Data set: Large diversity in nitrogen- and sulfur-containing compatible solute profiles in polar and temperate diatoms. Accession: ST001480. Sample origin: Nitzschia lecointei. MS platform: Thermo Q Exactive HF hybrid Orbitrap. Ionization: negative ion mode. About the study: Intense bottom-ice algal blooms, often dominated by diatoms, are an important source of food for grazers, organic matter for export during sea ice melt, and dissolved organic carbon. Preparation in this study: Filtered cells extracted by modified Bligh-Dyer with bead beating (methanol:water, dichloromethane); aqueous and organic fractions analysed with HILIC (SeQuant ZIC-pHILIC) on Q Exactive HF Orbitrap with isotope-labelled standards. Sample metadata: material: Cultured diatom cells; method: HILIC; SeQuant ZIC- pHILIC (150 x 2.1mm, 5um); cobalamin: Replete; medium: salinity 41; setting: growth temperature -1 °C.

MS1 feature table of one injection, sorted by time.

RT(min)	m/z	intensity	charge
0.06	228.070	4.5e5	-
0.06	208.044	2.8e5	-
0.06	224.038	1.2e5	-
0.06	142.997	1.0e5	-
0.06	198.023	6.4e4	-
0.06	212.018	4.8e4	-
0.06	212.874	4.1e4	-
0.06	211.280	4.1e4	-
0.08	164.082	6.8e5	-
0.08	112.003	6.1e5	-
0.08	121.028	5.4e5	-
0.08	115.920	5.2e5	-
0.08	73.016	2.1e5	-
0.10	118.926	7.2e5	-
0.10	60.983	6.9e5	-
0.10	88.003	6.8e5	-
0.10	101.023	5.8e5	-
0.10	93.033	5.2e5	-
0.10	87.044	5.2e5	-
0.10	99.008	4.6e5	-
0.10	111.008	4.3e5	-
0.10	98.955	3.9e5	-
0.10	123.008	3.1e5	-
0.10	227.544	2.4e5	-
0.10	113.023	1.9e5	-
0.10	139.003	1.9e5	-
0.10	125.023	1.7e5	-
0.10	138.019	1.6e5	-
0.10	172.007	1.3e5	-
0.15	116.933	3.5e5	-
0.15	154.087	2.6e5	-
0.16	92.049	2.4e5	-
0.16	89.023	1.7e5	-
0.18	171.012	4.1e5	-
0.18	138.066	2.6e5	-
0.18	162.078	2.0e5	-
0.18	164.035	1.7e5	-
0.18	138.910	1.6e5	-
0.18	325.185	1.6e5	-
0.19	146.024	1.6e5	-
